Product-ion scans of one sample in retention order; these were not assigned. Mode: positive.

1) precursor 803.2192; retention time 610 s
158.9616 5
226.9529 29
362.9267 9
430.9136 13
498.9022 9
783.5367 9
783.8660 16
784.2219 8
784.5617 5
800.5458 6
800.8833 4
801.2297 4
801.5737 10
803.2214 100

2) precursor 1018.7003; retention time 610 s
117.0946 6
226.9502 26
227.9589 4
362.9282 6
861.9114 5
989.1828 8
989.6732 9
994.6732 6
995.1705 8
995.7024 6
1015.2225 4
1015.7003 7
1016.2077 10
1018.6979 100

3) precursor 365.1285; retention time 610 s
90.9770 93
105.0337 4
158.9651 49
162.9925 11
184.8879 5
226.9503 100
227.9690 4
243.0715 4
294.9471 4
298.9900 4
301.0806 5
322.9432 4
351.1599 6
363.2557 8

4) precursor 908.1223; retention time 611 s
158.9620 20
226.9511 48
265.9575 9
362.9265 29
430.9147 22
566.8943 14
634.8734 12
702.8685 12
770.8552 8
855.6028 9
874.1248 7
884.6189 9
885.1155 8
908.1160 100

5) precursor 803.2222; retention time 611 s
158.9676 4
226.9506 19
362.9258 4
430.9143 6
498.9028 5
783.5349 7
783.8763 8
784.2120 7
784.5535 4
784.8804 4
800.5497 6
801.2343 5
801.5630 7
803.2217 100

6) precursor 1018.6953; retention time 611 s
87.0449 5
226.9500 9
268.9643 3
336.9333 3
362.9243 4
430.9154 6
989.6781 3
994.6813 6
995.1799 8
995.6870 7
996.1722 3
1015.7115 7
1016.7167 5
1018.6949 100

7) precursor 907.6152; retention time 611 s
158.9654 30
226.9501 100
362.9261 32
430.9137 31
634.8762 8
702.8577 14
770.8451 10
863.6099 8
872.5865 7
880.5897 7
885.1215 6
886.1350 6
904.6433 7
907.6146 72

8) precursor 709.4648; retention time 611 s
158.9616 15
163.0013 14
226.9554 19
365.1374 84
366.1383 17
686.1269 31
686.4561 37
686.8077 100
687.1295 94
687.4760 75
687.8038 55
696.2443 14
706.1511 17
707.4839 22

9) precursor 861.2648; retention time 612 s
99.0794 4
216.9166 3
226.9443 6
255.0556 3
795.5425 4
802.8785 8
803.5627 4
844.5927 3
858.5836 4
858.6266 4
858.9416 5
859.6255 5
859.6987 4
861.2648 100

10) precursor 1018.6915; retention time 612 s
158.9621 4
226.9523 8
430.9139 3
989.1671 3
994.6812 3
995.1744 2
996.1953 2
1015.2115 7
1015.6999 6
1016.2206 5
1016.5790 2
1016.7337 4
1017.0469 2
1018.6962 100

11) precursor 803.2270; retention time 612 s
90.9776 3
226.9518 22
362.9242 3
430.9147 7
498.8957 3
783.1989 2
783.5485 6
783.8782 10
784.2015 4
800.5369 3
800.8975 4
801.2285 3
801.5704 4
803.2220 100

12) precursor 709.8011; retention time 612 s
226.9517 9
337.1114 12
365.1387 45
366.1446 13
686.1247 34
686.4492 27
686.7974 100
687.1379 73
687.4645 38
687.8051 13
688.1398 13
706.1235 9
707.4658 10
707.4999 14

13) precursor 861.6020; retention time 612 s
90.9786 7
158.9695 13
226.9518 30
420.8847 6
556.8884 7
803.2213 17
803.5656 18
829.5768 6
841.9149 6
858.9194 11
859.0856 6
859.2742 9
859.6072 7
861.5953 100

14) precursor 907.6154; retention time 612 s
158.9659 27
226.9530 100
362.9255 21
430.9137 20
498.8912 12
566.8900 13
634.8739 23
702.8693 12
770.8550 11
872.5780 11
884.6088 14
904.6122 12
905.6490 13
907.6193 69

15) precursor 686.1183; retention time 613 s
87.0459 5
200.1217 3
226.9510 3
258.1624 3
344.8999 3
447.2899 3
447.9009 3
467.3030 3
671.4589 3
682.5809 3
683.4371 3
683.9495 4
684.4741 7
686.1209 100

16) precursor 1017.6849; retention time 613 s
87.0453 4
216.9206 2
226.9507 13
299.1434 2
931.1167 3
989.1867 2
994.6857 8
995.1868 5
995.6876 6
1014.7682 2
1015.1967 5
1015.7042 5
1015.7393 5
1017.6835 100

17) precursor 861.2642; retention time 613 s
158.9635 6
216.9221 12
226.9506 25
352.8922 5
362.9251 7
611.3945 5
793.5188 5
812.7272 5
841.5797 6
841.9078 7
842.2513 4
859.5501 5
859.6118 9
861.2607 100

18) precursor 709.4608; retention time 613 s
226.9513 14
365.1396 45
366.1400 18
686.1177 31
686.4540 27
686.8006 100
687.1378 71
687.4675 40
687.8081 19
705.8000 17
706.1275 10
706.4808 14
706.8194 15
707.4844 10

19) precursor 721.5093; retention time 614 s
226.9517 16
242.9247 3
243.9410 4
327.0561 4
371.2469 3
495.2617 3
551.3246 3
552.3405 3
663.4645 4
685.4351 100
686.4327 9
686.8044 3
719.4915 5
721.5042 17

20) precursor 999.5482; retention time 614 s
226.9532 4
337.1040 100
338.1084 17
685.4345 15
686.4329 10
687.4332 2
999.5499 3

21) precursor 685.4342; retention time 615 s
684.4728 1
685.2357 1
685.4349 100
685.8368 1

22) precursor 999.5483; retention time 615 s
226.9526 3
337.1036 100
338.1087 23
685.4338 17
686.4395 7

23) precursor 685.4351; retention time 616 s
685.4352 100

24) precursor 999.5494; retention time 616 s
337.1049 100
338.1084 19
685.4352 18
686.4365 8
687.4503 3

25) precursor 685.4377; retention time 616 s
685.4372 100

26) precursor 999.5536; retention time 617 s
226.9502 2
337.1057 100
338.1097 17
339.1122 3
685.4354 17
686.4422 8
999.5496 2

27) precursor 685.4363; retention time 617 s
226.9509 1
685.4365 100

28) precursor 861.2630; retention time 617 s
158.9650 4
201.0758 10
226.9512 13
265.9612 4
362.9279 4
430.9173 5
802.8784 7
803.2218 4
803.5637 5
803.8918 7
817.5674 3
841.9121 4
859.6188 7
861.2619 100

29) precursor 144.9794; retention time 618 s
121.9664 100
123.9651 2
131.9625 14
144.9822 28

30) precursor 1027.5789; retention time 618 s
158.9651 3
226.9527 14
268.9590 3
362.9247 8
365.1364 100
366.1414 27
367.1409 3
430.9168 5
498.9090 2
685.4355 8
989.6661 2
1025.6649 8
1027.5826 4

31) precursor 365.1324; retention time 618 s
90.9772 16
108.9882 1
158.9662 11
159.9670 1
160.9664 1
162.9963 1
164.0824 1
212.1439 1
226.9516 18
227.9529 3
250.1100 1
345.7725 1
363.2462 3
365.1357 100

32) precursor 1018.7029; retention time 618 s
226.9513 8
355.2771 3
362.9235 3
430.9114 3
498.8999 3
566.8843 3
989.6396 3
994.6852 5
995.1703 6
995.6667 5
1015.1907 3
1015.6940 4
1016.7482 5
1018.7006 100

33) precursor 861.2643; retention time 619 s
202.0752 3
226.9506 9
362.9191 3
447.2993 3
654.5373 3
802.8810 8
803.2090 4
803.5577 3
804.2100 3
836.7709 3
857.5913 5
858.6422 3
859.5920 7
861.2604 100

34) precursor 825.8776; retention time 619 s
90.9768 11
158.9622 14
226.9511 24
685.4335 10
686.4422 19
802.8842 100
803.2182 75
803.5566 52
803.8871 49
804.2296 17
821.5470 11
821.8901 17
822.2218 23
823.5569 11

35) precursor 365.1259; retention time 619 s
90.9772 35
158.9634 58
226.9068 4
226.9517 100
227.9583 5
228.9643 3
230.9816 4
243.1020 8
298.9671 6
322.9642 4
363.1790 3
363.2416 7

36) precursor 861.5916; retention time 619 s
158.9609 9
200.9492 5
226.9507 17
420.8785 5
802.8919 8
803.2207 9
803.5533 4
841.5637 5
855.6567 5
857.6447 5
859.2799 6
859.5993 6
859.6891 5
861.5957 100

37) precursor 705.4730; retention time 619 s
90.9780 8
158.9644 33
226.9513 100
294.9338 10
362.9262 24
365.1342 20
366.1360 11
430.9137 48
498.8956 13
686.1229 11
686.8083 35
687.1362 39
687.4803 26
705.4756 21

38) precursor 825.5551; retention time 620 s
226.9448 15
685.4332 19
686.4527 18
802.8845 76
803.2153 85
803.5577 100
803.8893 49
804.2341 16
821.5419 14
821.8799 17
822.2524 13
822.5502 15
822.8716 12
823.5351 18

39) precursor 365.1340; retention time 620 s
90.9766 14
158.9638 19
163.0001 1
226.9178 1
226.9498 20
227.9544 1
230.9776 1
243.1012 1
296.9980 1
363.1471 1
363.1756 1
363.2622 1
365.1351 100

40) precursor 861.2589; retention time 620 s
158.9631 5
216.9179 4
226.9504 8
803.1982 3
803.5509 5
857.6622 3
858.5840 3
858.6502 3
859.0906 3
859.2693 4
859.5601 3
859.6157 3
859.6817 3
861.2617 100

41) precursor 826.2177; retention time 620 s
158.9674 8
164.1431 17
165.1150 15
226.9528 23
686.7878 8
802.8812 100
803.2160 92
803.5552 64
803.8922 31
804.2304 24
821.9033 13
822.5361 10
823.5409 32
824.5538 8

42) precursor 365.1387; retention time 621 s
90.9768 13
144.8273 1
145.0270 1
158.9632 13
159.9648 1
160.9688 1
162.9965 1
226.9500 14
227.9506 1
252.8747 1
360.2621 1
363.2154 1
363.2397 1
365.1340 100

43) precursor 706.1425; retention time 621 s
90.9764 9
158.9652 29
226.9502 100
294.9402 10
362.9260 31
365.1393 42
366.1409 10
430.9122 40
498.8991 10
686.7998 41
687.1357 41
687.4737 38
704.4631 10
706.1404 85

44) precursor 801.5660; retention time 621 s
136.1107 29
140.1424 13
158.9648 29
226.9504 100
362.9212 27
430.9117 32
447.2923 17
498.9012 18
545.3689 18
798.1985 14
798.5162 16
799.8386 13
800.0275 15
801.5616 32

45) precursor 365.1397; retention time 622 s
90.9768 10
125.0153 1
158.9621 10
161.0171 1
163.0013 1
226.8928 1
226.9511 17
227.9617 1
243.0935 1
294.9412 1
321.0575 1
348.8604 1
363.2401 2
365.1356 100

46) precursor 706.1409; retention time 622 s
158.9647 26
226.9527 100
227.9560 8
362.9232 19
365.1339 29
430.9126 43
431.9215 9
498.8990 12
566.8809 9
686.7954 35
687.1367 46
687.4703 20
704.4702 12
706.1420 78

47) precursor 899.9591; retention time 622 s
90.9780 7
158.9609 10
216.9208 10
226.9498 28
283.2675 8
362.9254 14
420.8755 6
430.9093 9
559.5057 7
588.5603 7
878.5845 7
896.5538 6
896.5986 8
899.9578 100

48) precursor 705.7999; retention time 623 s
90.9773 7
158.9629 25
226.9499 95
362.9244 20
365.1339 21
366.1359 7
430.9135 57
498.9083 15
686.4583 11
686.8046 24
687.1373 28
687.4700 11
687.8110 8
705.7991 100

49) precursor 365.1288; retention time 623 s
90.9765 82
158.8992 4
158.9638 78
160.9764 4
176.9754 5
226.9186 7
226.9514 100
227.9578 5
235.1288 4
243.0973 4
295.1299 4
305.3078 4
331.9137 4
363.2484 11

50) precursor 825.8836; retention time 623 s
158.9663 8
216.9223 7
226.9523 22
802.8815 65
803.2231 100
803.5539 41
803.8934 37
804.2205 19
804.5473 8
821.5482 7
821.8795 17
822.2145 28
822.5472 20
823.5402 12

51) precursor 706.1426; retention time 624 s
87.0444 7
158.9632 10
226.9507 40
362.9230 13
365.1318 19
366.1412 6
430.9121 32
566.8853 5
686.8040 16
687.1360 9
687.4691 5
703.8079 7
704.4622 12
706.1405 100

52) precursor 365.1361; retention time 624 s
90.9766 19
91.9711 1
158.9628 13
162.9973 1
223.1014 1
226.9504 11
227.9521 2
228.9513 1
243.0965 1
244.0986 1
362.2376 1
363.2012 1
363.2403 3
365.1356 100

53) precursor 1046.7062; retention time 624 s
226.9511 57
337.1049 7
362.9269 24
430.9089 17
702.8649 11
770.8621 16
838.8140 6
1017.6695 6
1023.6948 10
1024.1875 10
1024.6926 6
1044.2327 7
1044.7219 11
1046.7037 100

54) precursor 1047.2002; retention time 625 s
158.9657 4
226.9493 18
362.9282 6
404.9297 4
430.9091 4
702.8425 4
770.8552 5
803.2245 5
1017.6868 4
1024.2058 5
1024.7036 5
1025.7069 4
1044.7494 6
1047.2048 100

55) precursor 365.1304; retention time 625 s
87.0422 1
90.9764 13
125.1269 1
158.9268 2
158.9625 14
221.0540 1
226.9525 12
227.9521 2
243.0984 1
260.7570 1
265.0869 1
363.2014 2
363.2536 2
365.1356 100

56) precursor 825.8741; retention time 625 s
226.9504 26
686.4391 7
791.5266 6
802.8867 58
803.2208 100
803.5571 73
803.8977 26
804.2204 12
821.5528 9
821.8832 29
822.2275 29
822.5561 20
822.8784 7
823.5514 15

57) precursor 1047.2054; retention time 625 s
90.9766 4
158.9688 7
226.9523 19
227.9554 5
269.9623 5
362.9217 14
430.9090 6
1023.7138 12
1024.7197 4
1025.1775 4
1025.2407 6
1044.2284 6
1045.6920 5
1047.2068 100

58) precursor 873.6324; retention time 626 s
158.9668 4
212.1620 3
226.9500 21
337.1069 6
362.9225 6
430.9152 5
559.5157 100
560.5192 42
561.5208 7
566.8801 7
634.8789 3
870.0931 3
870.5782 3
871.6252 3

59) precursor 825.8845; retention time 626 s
226.9515 18
556.8748 6
802.7789 6
802.8849 59
803.2227 100
803.5535 53
803.8915 24
804.2121 9
821.8861 32
822.2182 27
822.5554 20
822.8510 5
823.5529 13
823.6849 7

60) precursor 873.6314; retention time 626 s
158.9668 3
226.9510 12
337.0989 3
338.1211 3
362.9211 5
430.9146 4
498.8997 3
559.5168 100
560.5214 30
561.5262 8
566.8832 5
634.8914 2

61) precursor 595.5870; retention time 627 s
90.9761 30
158.9631 33
159.9642 14
184.8939 17
226.9209 13
226.9520 100
282.2741 12
362.9259 55
425.1723 13
430.9142 25
576.8605 15
592.9268 11
593.2820 12
593.3605 12

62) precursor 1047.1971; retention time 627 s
87.0474 3
226.9514 22
337.1030 5
362.9226 8
430.9134 9
566.8834 4
634.8932 3
994.6826 3
1023.6976 6
1024.1847 5
1024.7400 3
1025.1866 3
1044.2167 4
1047.2025 100

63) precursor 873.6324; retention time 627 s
158.9636 3
226.9517 14
337.1020 7
362.9235 6
430.9139 9
498.9019 2
559.4216 3
559.5178 100
560.5215 32
561.5262 6
566.8896 3
634.8792 2
803.2168 2

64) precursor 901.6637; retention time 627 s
158.9701 4
226.9517 27
362.9280 11
365.1382 12
430.9135 7
559.5157 100
560.5226 33
561.5257 6
566.8895 3
634.8949 3
897.9482 3
899.2769 5
899.6183 24
899.9572 40

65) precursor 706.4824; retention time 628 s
87.0450 2
226.9521 18
362.9282 4
365.1375 8
430.9109 7
498.8944 3
566.8808 2
686.1270 2
690.4635 2
704.1495 3
704.4766 6
704.8243 3
704.9720 3
706.4817 100

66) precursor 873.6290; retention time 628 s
226.9525 12
294.9395 3
337.1023 3
362.9264 6
430.9218 3
559.4152 3
559.5162 100
560.5207 40
561.5189 8
566.8832 3
870.9324 2

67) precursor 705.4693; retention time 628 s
87.0407 3
158.9630 11
226.9500 42
227.9537 4
362.9252 8
365.1373 22
430.9089 31
498.8929 7
566.8904 5
574.3832 5
686.8018 4
690.8049 5
703.8157 7
705.4669 100

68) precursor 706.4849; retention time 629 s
158.9647 5
226.9517 13
362.9282 4
365.1329 7
430.9146 8
498.9011 4
566.8994 2
690.4705 2
703.8132 2
704.1519 3
704.4811 8
704.8157 2
704.9734 3
706.4845 100

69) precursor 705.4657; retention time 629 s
87.0394 3
158.9632 9
200.1239 4
203.1311 3
226.9516 47
362.9217 16
365.1382 17
430.9153 23
498.8999 8
566.8859 4
679.4483 3
687.1443 5
703.1937 4
705.4668 100

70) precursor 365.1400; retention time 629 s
90.9765 14
91.9819 1
132.0681 1
158.9643 17
163.0368 1
176.9960 1
226.9515 21
227.9587 2
243.1043 1
349.2033 1
362.9390 1
363.1506 1
363.2408 2
365.1357 100

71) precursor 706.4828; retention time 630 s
87.0440 2
158.9647 2
226.9514 12
362.9269 4
365.1376 5
366.1435 2
430.9138 9
566.8890 2
690.8128 2
703.4822 2
703.8120 3
704.4822 4
704.8140 1
706.4835 100

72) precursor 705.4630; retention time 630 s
87.0438 5
90.9773 7
158.9637 30
226.9506 60
294.9369 6
362.9274 24
365.1335 22
399.2425 5
430.9124 42
498.9050 6
566.8930 7
670.9391 4
703.8173 5
705.4649 100

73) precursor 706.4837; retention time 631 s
158.9656 4
226.9502 8
227.9567 2
362.9251 3
365.1362 6
366.1406 2
430.9156 9
498.8969 3
566.8848 2
704.1495 2
704.4778 3
704.8280 3
704.9698 2
706.4824 100

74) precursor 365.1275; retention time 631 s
85.0757 4
90.9775 93
136.0477 6
158.9632 69
159.9649 7
184.8959 7
186.2062 5
226.9103 4
226.9518 100
243.1053 9
321.0733 4
350.3529 4
362.2397 5
363.2445 11

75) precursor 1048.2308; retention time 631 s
226.9504 21
362.9311 6
430.9046 6
472.9092 6
1017.6743 6
1018.1639 5
1023.7150 7
1024.2069 5
1024.7242 6
1044.7300 8
1045.7209 4
1046.5852 7
1046.7023 99
1048.2246 100

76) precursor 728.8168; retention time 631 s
226.9509 25
685.4348 100
686.4359 66
687.4485 9
705.4631 23
705.8023 24
706.1441 48
706.4867 55
706.8192 24
707.1570 22
707.4937 9
725.1614 10
725.2087 8
725.4851 24

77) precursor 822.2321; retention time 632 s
158.9647 7
226.9531 31
447.9065 7
686.6010 6
756.5663 6
802.8871 85
803.2255 100
803.5576 82
803.8862 35
804.2337 10
804.5563 21
820.2391 6
820.5528 16
822.2271 39

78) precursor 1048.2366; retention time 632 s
87.0443 3
158.9684 3
226.9525 24
298.9661 3
299.1450 3
353.0643 3
430.9206 4
566.8893 3
885.6107 4
1023.7012 6
1024.2019 6
1044.7184 4
1046.7101 58
1048.2295 100

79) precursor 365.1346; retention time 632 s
90.9773 15
158.9650 15
162.9994 1
226.9511 19
227.9523 1
228.9511 1
363.1698 1
363.2515 1
365.1356 100

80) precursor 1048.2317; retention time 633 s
226.9510 10
362.9306 3
430.9115 2
608.6809 2
744.8325 3
787.8365 2
817.7897 2
1011.1426 3
1044.1952 4
1045.7722 2
1046.2355 2
1046.3749 4
1046.7025 57
1048.2249 100

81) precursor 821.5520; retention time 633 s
200.9553 7
226.9515 25
362.9296 6
430.9221 10
785.5108 13
802.5601 8
802.8170 7
802.8892 100
803.2237 93
803.5586 38
803.8912 46
804.2253 11
804.5786 7
821.5477 75

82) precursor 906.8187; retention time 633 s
158.9643 21
226.9522 100
362.9290 27
430.9151 9
498.8963 18
566.8862 14
634.8720 14
702.8701 18
860.9302 8
861.2632 17
872.6068 10
880.6050 9
902.6084 8
903.1003 21

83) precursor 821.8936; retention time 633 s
158.9675 8
216.9247 8
226.9506 20
400.3121 7
487.3101 8
786.0683 9
802.8931 73
803.2217 100
803.4974 12
803.5529 63
803.8920 28
804.2069 8
805.5247 8
821.8895 100

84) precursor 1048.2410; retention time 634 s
158.9616 3
162.9979 4
226.9519 28
252.8737 3
280.9615 3
337.1014 5
362.9319 9
566.8928 7
719.8340 4
839.1614 3
1023.6929 4
1045.2285 6
1046.7026 67
1048.2281 100

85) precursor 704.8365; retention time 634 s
90.9750 8
158.9656 26
226.9516 100
227.9574 7
294.9374 7
362.9247 25
365.1402 17
366.1447 7
430.9130 51
431.9132 7
498.8937 10
566.8916 9
621.4188 6
704.8444 8

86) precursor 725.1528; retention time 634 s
226.9535 15
685.4362 100
686.4400 38
687.4488 10
705.7098 6
705.8019 9
706.1500 38
706.4837 35
706.8223 24
707.1425 8
707.4774 5
721.5452 5
722.4858 6
725.1542 35

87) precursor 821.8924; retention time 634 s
226.9545 29
315.9613 6
559.5293 7
785.5187 8
802.8902 73
803.2186 97
803.5517 63
803.8857 40
804.2250 21
804.9078 6
819.6224 8
819.7035 11
819.9062 7
821.8912 100

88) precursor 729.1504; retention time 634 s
226.9506 12
685.4335 100
686.4427 58
687.4396 14
705.7985 11
706.1494 66
706.4877 64
706.8256 50
707.1524 29
725.1438 21
725.4871 28
725.8312 29
726.1582 14
727.4724 40

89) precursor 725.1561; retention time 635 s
226.9517 11
420.8861 9
685.4350 100
686.4421 50
687.4487 11
704.4577 6
705.4689 6
706.1519 47
706.4827 57
706.8177 32
707.1454 15
722.5070 6
723.5350 8
725.1539 44

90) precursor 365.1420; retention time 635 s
90.9772 66
105.0309 3
158.9649 72
159.9698 4
162.9891 4
226.9514 100
227.9506 5
228.9495 3
230.9921 3
243.0963 4
363.2146 3
363.2514 6
363.3724 3

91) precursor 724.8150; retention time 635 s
226.9505 11
685.4380 100
686.4427 37
687.4446 8
705.8105 11
706.1505 49
706.4912 21
706.8257 23
707.1483 16
709.7332 8
721.5076 9
722.4978 8
722.5356 8
724.8155 74

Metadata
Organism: Homo sapiens
Acquired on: maXis
Preparation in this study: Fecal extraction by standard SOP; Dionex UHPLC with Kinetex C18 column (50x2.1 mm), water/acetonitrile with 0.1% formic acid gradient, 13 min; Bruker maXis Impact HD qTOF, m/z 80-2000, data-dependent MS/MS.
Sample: material: feces
Title: Danone fermentation study
